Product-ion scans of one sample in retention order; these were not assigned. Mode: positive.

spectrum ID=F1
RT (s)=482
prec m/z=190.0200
m/e, height
175.1293, 42
149.0880, 70
143.9963, 58
131.8319, 74
131.0567, 49
130.0253, 74
125.0689, 44
123.0135, 56
122.0184, 172
108.0668, 60
105.0040, 105
104.0083, 1000
87.9801, 123

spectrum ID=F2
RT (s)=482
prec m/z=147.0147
m/e, height
133.9587, 166
123.9642, 1000
122.9703, 52
121.9668, 60
104.0438, 46

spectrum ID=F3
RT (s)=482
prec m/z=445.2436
m/e, height
445.2395, 1000
443.3347, 625
443.2378, 61
399.2340, 152
389.1722, 141
389.1029, 45
376.9477, 52
358.1229, 59
357.0630, 56
343.0659, 47
333.1154, 59
331.9482, 66
319.0300, 45
308.9532, 47
289.9070, 63
279.0553, 51
263.9551, 140
251.0662, 47
213.9803, 72
195.9715, 58
179.0718, 49
177.0117, 52
171.0302, 52
158.9593, 47
107.9672, 49
101.0691, 56
100.1139, 49
90.9773, 115

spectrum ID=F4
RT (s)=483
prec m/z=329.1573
m/e, height
329.1577, 1000
327.2498, 46
327.1790, 88
287.1250, 44
283.1518, 139
264.1950, 66
263.9597, 95
207.1145, 85
197.0809, 51
191.9739, 51
191.0369, 58
183.0656, 78
181.0820, 73
177.0178, 44
166.0977, 46
162.9951, 66
162.0614, 61
155.9750, 41
135.0034, 58
91.0498, 66
90.9769, 503

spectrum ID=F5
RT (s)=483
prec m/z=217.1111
m/e, height
198.1431, 117
176.0905, 89
159.0906, 144
132.0650, 117
128.0251, 144
90.9762, 539
87.9775, 111
82.9458, 122
80.9485, 1000

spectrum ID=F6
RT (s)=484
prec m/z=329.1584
m/e, height
329.1581, 1000
327.2374, 33
327.1813, 141
327.1126, 42
314.1036, 38
287.0851, 31
283.1548, 65
269.1708, 38
263.9442, 31
258.1180, 63
255.1257, 40
255.0621, 49
244.0168, 31
213.0149, 51
207.1185, 69
200.9464, 33
197.0712, 42
193.0419, 43
191.0208, 92
176.0696, 56
159.9715, 34
158.9644, 134
158.8165, 29
153.0358, 42
152.9592, 29
149.0587, 105
124.0939, 65
90.9740, 334

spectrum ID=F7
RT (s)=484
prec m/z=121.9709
m/e, height
95.0535, 1000

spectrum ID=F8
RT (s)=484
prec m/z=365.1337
m/e, height
365.1360, 1000
363.2507, 17
363.1796, 30
363.1587, 30
320.8689, 13
306.1230, 9
301.1330, 13
299.9745, 9
298.9721, 9
293.1556, 12
291.1525, 10
288.9323, 16
279.1191, 12
271.0209, 10
265.1417, 21
253.8470, 10
252.8773, 14
237.1112, 11
227.9419, 10
226.9512, 107
193.0745, 9
160.9795, 15
159.9680, 10
158.9640, 119
132.9896, 15
117.0947, 12
93.0665, 13
90.9757, 117

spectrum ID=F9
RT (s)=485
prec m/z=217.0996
m/e, height
215.0874, 245
202.1135, 95
201.1333, 100
148.9405, 130
110.0736, 170
107.0784, 105
90.9767, 625
90.9504, 130
80.9484, 1000

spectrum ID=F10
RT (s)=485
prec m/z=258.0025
m/e, height
256.2667, 69
241.1344, 61
216.1236, 72
215.1576, 95
205.0803, 63
197.0098, 61
191.0226, 144
190.9691, 58
190.8739, 55
189.9979, 86
155.9675, 84
132.9852, 55
120.9884, 158
104.9996, 49
104.0103, 61
90.9767, 1000
87.9759, 170

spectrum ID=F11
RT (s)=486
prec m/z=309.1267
m/e, height
307.2307, 317
307.1608, 1000
307.1026, 207
307.0592, 232
304.9870, 281
287.0351, 342
273.1117, 268
270.2914, 732
263.1090, 244
261.1456, 317
253.1068, 207
239.1083, 207
226.0567, 256
201.1081, 232
181.0816, 305
174.0707, 220
162.0979, 232
158.9611, 317
157.0818, 232
152.9660, 220
124.0922, 207
91.9752, 293
90.9771, 744

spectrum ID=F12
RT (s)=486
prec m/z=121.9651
m/e, height
121.9655, 1000
84.7158, 108

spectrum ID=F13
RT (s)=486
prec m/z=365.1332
m/e, height
365.1364, 1000
363.2791, 13
363.2514, 17
363.2220, 14
363.1786, 56
344.9683, 17
342.9922, 13
309.1303, 11
307.1823, 12
298.1179, 11
254.0693, 13
252.8813, 18
247.0931, 18
241.0345, 17
227.9562, 14
226.9528, 157
199.0676, 11
198.9763, 14
198.0690, 15
193.9880, 15
184.8998, 12
184.1269, 12
170.0324, 12
158.9641, 81
158.9382, 12
137.0754, 11
90.9768, 80
87.9784, 11

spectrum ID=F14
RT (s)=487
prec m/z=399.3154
m/e, height
399.3101, 1000
397.3417, 73
397.2952, 56
397.2245, 41
351.9221, 32
331.1940, 32
329.1700, 61
267.1023, 33
252.0642, 32
239.1589, 40
231.9460, 37
219.0470, 37
212.9147, 59
203.0167, 45
196.9649, 38
196.0063, 41
195.9730, 45
195.0603, 32
192.0136, 46
190.0183, 38
184.8908, 81
181.0818, 32
162.9930, 43
126.0264, 41
115.9654, 38
90.9730, 41
80.9468, 46
78.9737, 45

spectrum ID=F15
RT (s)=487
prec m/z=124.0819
m/e, height
107.0609, 420
83.0605, 1000

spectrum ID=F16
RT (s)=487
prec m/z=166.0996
m/e, height
166.0968, 1000
149.0827, 35
148.0896, 59
125.0913, 57
125.0751, 73
124.0869, 792
84.0473, 53

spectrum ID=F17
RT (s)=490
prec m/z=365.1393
m/e, height
365.1355, 1000
363.1780, 26
363.0409, 33
321.9269, 22
311.3094, 19
308.1502, 21
299.0802, 20
275.1631, 19
255.0862, 19
253.1109, 20
248.8088, 29
248.1147, 26
243.0989, 32
233.0093, 20
227.9485, 19
226.9522, 146
225.8156, 20
223.1112, 25
196.0706, 22
191.0273, 24
184.9959, 24
181.0818, 28
170.9680, 22
163.0002, 18
162.9810, 21
158.9667, 72
104.0108, 19
90.9771, 145

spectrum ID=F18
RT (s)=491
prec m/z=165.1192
m/e, height
148.0890, 136
125.0839, 76
124.0869, 1000

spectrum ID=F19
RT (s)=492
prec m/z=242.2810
m/e, height
226.2146, 182
225.1180, 222
225.0567, 212
212.0771, 313
195.9688, 252
187.2271, 232
184.0800, 192
182.8973, 202
176.9835, 182
175.0334, 455
161.0698, 162
158.9664, 182
152.9653, 263
152.9305, 162
147.0893, 182
147.0131, 222
109.8713, 162
107.9697, 970
101.0700, 333
90.9763, 1000
87.9751, 323

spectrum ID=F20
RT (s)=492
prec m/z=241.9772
m/e, height
240.2612, 500
238.2475, 328
226.0969, 406
224.1737, 328
213.9861, 453
209.8890, 422
201.0504, 266
200.1309, 422
195.9642, 812
184.8922, 500
184.1012, 390
175.0359, 453
167.0694, 250
128.1447, 516
117.0476, 562
107.9674, 1000
90.9721, 312
87.9782, 469

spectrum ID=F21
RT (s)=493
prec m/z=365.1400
m/e, height
365.1356, 1000
363.2761, 14
363.2279, 12
363.1799, 21
363.1299, 21
362.1446, 10
325.0028, 11
317.8654, 10
298.9958, 14
289.0308, 11
253.1168, 10
252.8793, 27
231.0731, 13
228.9592, 14
226.9502, 158
206.8919, 10
197.1227, 14
196.9802, 12
159.0312, 12
158.9641, 92
146.9926, 10
126.0159, 14
122.0618, 11
117.8357, 14
117.0912, 10
99.0436, 9
90.9768, 87
82.9434, 10

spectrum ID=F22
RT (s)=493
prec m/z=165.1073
m/e, height
148.0873, 126
125.0827, 143
124.0868, 1000
84.0441, 43

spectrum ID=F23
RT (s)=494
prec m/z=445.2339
m/e, height
445.2362, 1000
443.4404, 43
443.3335, 564
443.2557, 120
400.3216, 59
399.2321, 79
390.1214, 51
389.1679, 57
371.1869, 49
341.1888, 57
333.0995, 39
331.9476, 52
313.1641, 40
293.1084, 60
263.9614, 96
243.9387, 45
233.0362, 43
208.8880, 59
195.9679, 62
190.9028, 59
190.0172, 42
187.0829, 39
175.9527, 40
173.0784, 51
172.9843, 40
152.9683, 39
136.1065, 45
126.0255, 45

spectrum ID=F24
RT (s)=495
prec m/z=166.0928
m/e, height
148.0880, 63
125.0906, 92
125.0759, 47
124.0875, 1000

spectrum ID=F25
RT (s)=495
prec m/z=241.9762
m/e, height
213.1205, 1000
201.1353, 666
200.1310, 500
197.9921, 583
196.9823, 944
195.9720, 555
175.0352, 722
174.9352, 666
170.1084, 666
158.0742, 749
147.0776, 916
107.9666, 778
106.9475, 778
90.9779, 694
85.0999, 722
82.0689, 666

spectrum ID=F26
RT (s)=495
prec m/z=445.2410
m/e, height
445.2347, 1000
443.3370, 462
443.2981, 108
443.2635, 60
443.2263, 119
399.9475, 49
399.2514, 148
389.1758, 55
382.9948, 51
352.9089, 49
337.1092, 49
333.1078, 83
327.2006, 64
316.9854, 62
315.0995, 99
300.9982, 47
275.9606, 55
273.1174, 51
260.0201, 57
233.0261, 98
226.9508, 88
195.9714, 75
176.0371, 51
173.0803, 77
163.0727, 46
158.9752, 65
147.0177, 52
90.9749, 77

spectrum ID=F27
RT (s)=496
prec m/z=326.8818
m/e, height
325.1657, 79
286.1550, 43
262.0319, 40
259.0985, 60
257.0943, 43
255.1197, 71
214.9731, 42
193.0821, 107
179.0646, 48
176.9841, 45
158.9646, 450
148.0071, 46
124.0889, 40
123.0345, 42
108.9813, 43
90.9760, 1000

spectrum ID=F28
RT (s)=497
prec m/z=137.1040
m/e, height
123.0864, 1000
122.0860, 735
109.0763, 706
97.0756, 588
96.0807, 764
95.0600, 588

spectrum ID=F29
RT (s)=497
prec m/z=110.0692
m/e, height
110.0718, 1000
108.5139, 156
93.0432, 80

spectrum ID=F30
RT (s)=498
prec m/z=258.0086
m/e, height
256.2631, 44
230.1339, 42
191.0710, 40
191.0146, 75
190.0256, 46
183.0662, 54
177.1091, 48
173.9860, 42
148.0094, 161
123.0137, 52
120.9861, 80
105.0022, 52
104.0082, 119
90.9763, 1000
87.9770, 184

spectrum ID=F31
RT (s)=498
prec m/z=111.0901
m/e, height
111.0912, 1000
109.0762, 49
107.0119, 58
106.0157, 56
100.0119, 58
87.0057, 54

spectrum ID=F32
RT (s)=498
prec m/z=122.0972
m/e, height
122.0963, 1000
82.0649, 135

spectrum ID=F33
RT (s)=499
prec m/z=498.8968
m/e, height
497.2234, 154
497.1033, 63
496.9897, 72
496.2366, 103
455.0243, 79
454.9665, 63
440.2762, 65
365.1436, 70
362.9304, 70
330.9126, 63
316.9648, 79
306.0085, 93
285.1452, 65
277.0923, 65
246.9702, 75
244.2015, 65
234.0277, 79
226.9519, 1000
217.0745, 63
203.1217, 63
191.0144, 72
170.0290, 133
158.9632, 362
147.0139, 115
141.0916, 72
129.0549, 68
90.9765, 192
82.9460, 63

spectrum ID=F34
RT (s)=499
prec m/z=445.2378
m/e, height
445.2403, 1000
443.3366, 529
443.2449, 94
443.1997, 41
439.9999, 35
429.2247, 35
389.1681, 66
331.9467, 70
319.1223, 49
317.9602, 43
308.9787, 47
308.8801, 44
302.1093, 35
295.1513, 67
263.9514, 40
260.8731, 64
255.1255, 37
226.9564, 152
218.9040, 37
213.9798, 56
203.0701, 40
195.9721, 93
184.9786, 67
181.0756, 47
179.0679, 46
174.9972, 49
170.0137, 38
158.9623, 73

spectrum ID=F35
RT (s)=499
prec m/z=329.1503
m/e, height
327.1719, 192
312.1564, 202
303.1426, 242
286.9977, 192
263.9593, 414
245.1383, 222
241.0693, 273
239.0687, 182
230.1401, 232
207.1235, 485
207.1008, 212
193.0159, 232
190.8967, 232
183.9885, 263
181.0921, 273
166.1008, 263
165.1293, 192
161.0684, 273
158.9712, 495
153.0592, 232
149.1334, 192
147.0194, 263
124.0703, 182
123.0294, 253
101.0632, 273
94.0700, 273
90.9754, 1000
87.9752, 192

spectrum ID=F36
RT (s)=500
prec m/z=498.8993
m/e, height
497.2767, 124
496.3328, 75
495.8283, 65
461.1402, 70
457.2771, 202
452.3719, 83
434.0098, 70
432.9404, 65
431.8690, 114
393.1902, 59
365.1165, 88
364.8803, 65
363.2082, 62
363.1028, 65
295.8960, 75
267.1692, 78
255.1195, 62
242.9813, 59
228.9719, 78
227.1780, 67
226.9523, 1000
213.0095, 59
173.9894, 59
158.9624, 305
153.0496, 72
152.9945, 62
90.9765, 207
87.9790, 62

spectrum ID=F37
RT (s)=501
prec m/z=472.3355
m/e, height
470.3283, 493
450.9925, 377
428.3022, 319
427.2234, 391
425.2945, 551
388.9576, 391
386.3540, 348
337.1049, 855
336.9908, 348
336.9163, 594
322.9481, 348
279.0215, 333
272.9753, 377
270.9827, 478
267.0981, 304
259.0004, 623
237.1373, 333
234.0278, 304
226.9522, 362
223.0973, 362
209.0784, 304
200.9492, 1000
172.0076, 319
148.0070, 507
144.1119, 333
137.0592, 362
128.9499, 420
90.9747, 551

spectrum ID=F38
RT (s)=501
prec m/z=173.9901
m/e, height
173.9910, 1000
161.0999, 349
146.0633, 428
145.1449, 540
133.0709, 492
107.9662, 571
89.9875, 508

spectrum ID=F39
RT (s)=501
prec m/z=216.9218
m/e, height
200.1218, 285
179.1158, 151
176.1228, 262
175.0378, 89
162.1019, 184
161.1022, 106
159.0045, 134
148.9358, 229
90.9754, 520
82.9433, 112
80.9477, 1000

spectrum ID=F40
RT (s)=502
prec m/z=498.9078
m/e, height
497.3726, 94
497.2761, 192
497.2362, 113
497.0165, 219
440.2776, 85
401.1531, 85
393.9290, 82
363.8762, 85
362.9318, 98
316.0088, 107
310.3120, 85
295.0120, 82
294.9417, 85
283.1848, 82
255.1091, 91
237.1086, 128
234.0245, 107
228.0783, 110
226.9526, 1000
209.0641, 122
203.1390, 79
183.0556, 137
170.0300, 140
167.0378, 91
158.9639, 402
101.0651, 82
90.9771, 290
80.9508, 122

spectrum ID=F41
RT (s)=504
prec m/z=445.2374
m/e, height
445.2387, 1000
443.3396, 387
443.2827, 69
443.2336, 141
379.1676, 48
362.2053, 36
357.1699, 38
331.9583, 57
317.8691, 38
311.1790, 51
308.9497, 42
301.1756, 39
285.7389, 42
277.0406, 36
273.1668, 42
259.8351, 35
254.1109, 41
243.9358, 51
235.1313, 38
233.0284, 36
213.9819, 71
179.0720, 65
175.0037, 54
170.0258, 65
158.9652, 60
146.9918, 39
137.0603, 51
105.0018, 36

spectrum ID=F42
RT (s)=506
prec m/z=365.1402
m/e, height
365.1356, 1000
350.2711, 18
325.9139, 20
321.1295, 21
298.9780, 38
295.8951, 42
279.1214, 16
279.0811, 26
243.0968, 20
235.1389, 15
233.0220, 20
229.0981, 21
228.9614, 23
226.9524, 248
212.9745, 19
195.9701, 17
193.1313, 24
178.0103, 20
177.0845, 22
170.9654, 18
158.9635, 96
148.0892, 22
139.0465, 22
123.0457, 21
99.1183, 25
91.9829, 22
90.9765, 224
85.9978, 29

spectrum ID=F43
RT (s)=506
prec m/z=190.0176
m/e, height
190.0187, 91
175.1249, 78
174.7935, 65
165.9860, 85
162.0932, 52
150.0978, 59
149.9292, 52
149.0706, 202
148.0108, 81
147.9507, 78
147.0475, 160
147.0104, 147
131.0596, 150
126.0289, 88
125.0703, 55
123.0879, 81
122.0186, 234
121.9794, 114
107.0611, 81
105.0036, 62
104.0077, 1000
88.9816, 94
87.9783, 407

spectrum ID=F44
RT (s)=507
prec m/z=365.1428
m/e, height
363.1998, 61
363.1157, 68
347.1859, 68
309.7392, 88
298.0151, 78
295.9001, 65
295.0963, 85
293.1406, 78
243.1013, 184
237.1034, 95
230.9845, 129
230.1888, 102
228.9696, 68
226.9525, 918
216.9165, 58
195.0417, 112
193.9947, 99
190.9706, 65
180.0769, 88
173.0555, 82
172.9732, 78
170.0333, 75
162.9971, 82
161.0142, 92
160.0616, 68
158.9641, 1000
105.0054, 78
90.9771, 711

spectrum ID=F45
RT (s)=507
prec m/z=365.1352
m/e, height
365.1363, 1000
363.2448, 23
363.2171, 20
363.1811, 38
349.3299, 18
322.1334, 23
295.0957, 20
282.1031, 21
267.1592, 24
248.1392, 24
241.0133, 18
233.0218, 19
228.9930, 18
228.0185, 17
226.9521, 122
225.9476, 22
213.1104, 20
207.0990, 20
207.0631, 26
204.0720, 19
197.0525, 18
165.8492, 27
158.9668, 141
129.0188, 17
119.0068, 30
108.9893, 16
90.9771, 276
80.9480, 17

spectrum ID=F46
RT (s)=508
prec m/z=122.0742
m/e, height
108.0640, 857
95.0599, 1000

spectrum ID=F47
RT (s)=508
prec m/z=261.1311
m/e, height
261.1299, 1000
220.0724, 52
219.1128, 49
200.1354, 82
181.0039, 61
173.9873, 70
158.9678, 73
151.0855, 49
126.1128, 104
126.0255, 372
124.0851, 137
123.9409, 73
91.9816, 70
90.9766, 399
87.9757, 107

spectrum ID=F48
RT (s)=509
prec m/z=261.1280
m/e, height
261.1313, 1000
245.1567, 38
240.8843, 29
215.9939, 29
204.1554, 36
201.0530, 37
181.1310, 41
179.1583, 38
173.0820, 27
158.9597, 67
148.0139, 60
147.0840, 49
145.0656, 22
126.0230, 141
90.9771, 272

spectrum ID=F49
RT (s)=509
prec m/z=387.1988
m/e, height
387.1990, 1000
385.2912, 161
385.2510, 171
385.1894, 82
342.1942, 72
341.1956, 199
332.1785, 40
320.0699, 40
315.0872, 53
311.1932, 78
295.1902, 49
277.2115, 46
273.0182, 47
255.1565, 70
249.1068, 46
241.9774, 51
235.0516, 40
191.0138, 49
190.0195, 91
183.0694, 106
175.0042, 55
169.0300, 87
168.0437, 237
158.9678, 47
148.0076, 49
123.0412, 46
122.0112, 51
82.0204, 59

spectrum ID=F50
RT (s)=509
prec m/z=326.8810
m/e, height
325.3235, 58
325.2036, 172
325.1209, 66
300.8981, 88
282.8718, 109
280.9515, 61
257.1370, 77
251.0930, 69
235.0754, 64
233.9030, 69
225.1114, 69
202.8670, 77
191.0139, 204
190.8963, 93
190.0228, 103
176.0348, 56
172.9810, 101
165.0643, 58
158.9634, 589
152.0019, 64
148.0089, 69
147.0119, 69
137.0973, 66
137.0662, 85
101.0683, 88
101.0514, 103
90.9770, 1000
87.9788, 143

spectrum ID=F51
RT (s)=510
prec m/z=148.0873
m/e, height
148.0869, 275
133.9608, 79
124.9630, 45
123.9645, 1000
120.0771, 54

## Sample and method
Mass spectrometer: impact
Run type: blank
Method: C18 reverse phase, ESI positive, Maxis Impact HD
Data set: Malawi Legume Study
